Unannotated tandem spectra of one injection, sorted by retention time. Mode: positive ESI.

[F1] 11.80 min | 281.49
high [50-100%]	137.20 249.40 249.43 281.49
mid [10-50%]	69.14 81.15 95.18 107.19 109.21 111.15 133.23 147.26 173.54 267.42

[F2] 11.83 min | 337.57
high [50-100%]	273.46
mid [10-50%]	119.20 133.23 161.26 245.43 274.46 305.51
low [0-10%]	95.18 105.17 173.54 175.29 255.43 337.53

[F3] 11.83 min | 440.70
high [50-100%]	129.22
mid [10-50%]	69.14 89.15 133.22 173.54 324.65
low [0-10%]	107.19 109.21 130.22 133.23 391.60 405.67 423.75 440.68

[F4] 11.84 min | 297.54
high [50-100%]	109.21 279.51
mid [10-50%]	69.14 81.15 95.18 107.19 121.22 123.24 137.23 139.25 149.28 233.46 247.41 261.48

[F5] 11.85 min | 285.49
high [50-100%]	235.40 271.46
mid [10-50%]	69.14 83.17 93.16 95.18 97.20 109.21 121.22 133.23 189.35 207.38 221.41 253.43

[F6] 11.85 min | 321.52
high [50-100%]	289.47 303.53 321.52
mid [10-50%]	95.18 107.19 109.21 121.22 123.24 149.28 219.36 247.41 280.37 285.50 293.50

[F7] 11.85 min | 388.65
high [50-100%]	289.47 321.52
mid [10-50%]	247.41 279.47 290.47 307.49 322.53 339.55
low [0-10%]	123.20 261.44 265.44 353.58 357.58 388.75

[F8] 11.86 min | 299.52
high [50-100%]	69.14 221.41 249.43
mid [10-50%]	95.18 97.20 109.21 111.23 137.23 151.26 155.26 203.38 239.44 267.46 285.49

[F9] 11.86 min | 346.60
high [50-100%]	201.36 219.39 251.45
mid [10-50%]	81.15 95.18 109.21 121.22 135.25 139.21 247.41 252.45 253.47 265.44 297.50

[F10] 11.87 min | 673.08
high [50-100%]	313.58 331.61
mid [10-50%]	239.47 314.59 332.62
low [0-10%]	85.11 91.13 95.18 97.12 109.21 145.19 163.22 173.54 257.50

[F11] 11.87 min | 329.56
high [50-100%]	81.15 95.18 109.21 201.36 219.39 251.45
mid [10-50%]	67.12 121.22 123.24 135.25 137.23 247.41 265.44 281.49

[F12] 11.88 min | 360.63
high [50-100%]	360.72
mid [10-50%]	91.14 265.48 268.57 273.38 293.50 311.53 329.50
low [0-10%]	109.21 121.22 129.15 135.25 275.47 311.47

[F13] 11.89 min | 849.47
high [50-100%]	117.21 173.54 175.31
mid [10-50%]	115.19 173.55 176.31 202.05 233.41 278.43 291.51 438.08 557.10 634.88 764.25

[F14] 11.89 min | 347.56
high [50-100%]	202.37 220.40 252.45
mid [10-50%]	69.14 81.15 83.17 95.18 101.16 109.21 121.22 129.18 135.25 201.36 266.45

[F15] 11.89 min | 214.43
high [50-100%]	214.43
mid [10-50%]	57.13 130.29 158.31 173.54 214.47
low [0-10%]	74.17 90.99 102.19 123.37 132.06 133.32 153.49 173.13

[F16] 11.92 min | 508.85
high [50-100%]	237.46 311.57 329.59
mid [10-50%]	81.15 95.18 109.21 121.22 123.24 135.25 173.54 219.43 238.46 312.57 330.60

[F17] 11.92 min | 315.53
high [50-100%]	269.44
mid [10-50%]	95.18 111.15 195.37 223.39 251.41
low [0-10%]	81.15 109.21 121.22 177.34 187.33 249.43 270.45 315.51

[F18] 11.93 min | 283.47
high [50-100%]	111.15 195.29 195.37 251.41 269.44
mid [10-50%]	57.13 81.15 83.13 95.18 107.19 109.21 121.22 223.39 283.47

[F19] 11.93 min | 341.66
high [50-100%]	69.14 71.16 83.17 97.20 111.23
mid [10-50%]	63.09 85.19 95.18 125.26
low [0-10%]	81.15 109.21 139.29 341.51 341.55

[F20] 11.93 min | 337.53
high [50-100%]	337.53
mid [10-50%]	95.18 173.54 305.51 337.57
low [0-10%]	81.15 107.19 109.21 121.22 133.23 135.25 277.49 287.49 319.54

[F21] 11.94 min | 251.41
high [50-100%]	67.12 81.15 95.18
mid [10-50%]	59.11 93.16 107.19 109.21 121.22 133.23 135.25 145.24 201.36 251.39 251.41

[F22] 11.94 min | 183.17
high [50-100%]	114.08 119.09 142.12
mid [10-50%]	57.00 59.99 101.06 132.10 142.10 155.14
low [0-10%]	73.01 123.20 146.85 173.54 183.37

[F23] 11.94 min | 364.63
high [50-100%]	229.37
mid [10-50%]	125.22 230.37
low [0-10%]	89.15 95.18 97.20 107.19 109.21 151.25 173.54 203.33 259.41 315.51 333.54

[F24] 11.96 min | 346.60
high [50-100%]	251.45
mid [10-50%]	67.12 81.15 95.18 109.21 121.22 135.25 201.36 219.39 247.41 252.45 265.44 283.47 297.50

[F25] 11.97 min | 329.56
high [50-100%]	251.45 281.49
mid [10-50%]	67.12 81.15 95.18 109.21 121.22 123.24 135.25 201.36 219.39 247.41 253.47 265.44

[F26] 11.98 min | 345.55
high [50-100%]	201.36 251.45
mid [10-50%]	81.15 83.17 95.18 109.21 121.22 135.25 219.39 265.39 265.44 283.47 297.44 297.50

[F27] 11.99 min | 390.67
high [50-100%]	149.17
mid [10-50%]	69.14 71.16 95.18 121.22 127.20 135.25 139.25 155.22 203.33 217.36 231.39 373.63 390.62

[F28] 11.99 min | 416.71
high [50-100%]	335.55
mid [10-50%]	95.18 121.22 135.25 173.54 193.31 289.50 317.53 336.56 349.58 367.61 416.80
low [0-10%]	81.15 368.62

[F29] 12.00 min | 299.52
high [50-100%]	249.43
mid [10-50%]	203.38 221.41 231.40 267.46
low [0-10%]	95.18 109.21 133.23 147.26 151.26 213.37 250.44 281.49 285.49

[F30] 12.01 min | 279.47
high [50-100%]	247.41
mid [10-50%]	145.25 159.27 191.30 201.36 219.27 279.37
low [0-10%]	119.20 163.27 201.25 205.33 219.39 248.42 279.47

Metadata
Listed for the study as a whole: Synechococcus, environmental samples
Acquired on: Orbitrap ID-X
Run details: method: Orbitrap ID-X, positive mode, MS2; extract: PPL solid-phase extraction
Dataset: DOM Interlab-LCMS 2021 - lab13
Repository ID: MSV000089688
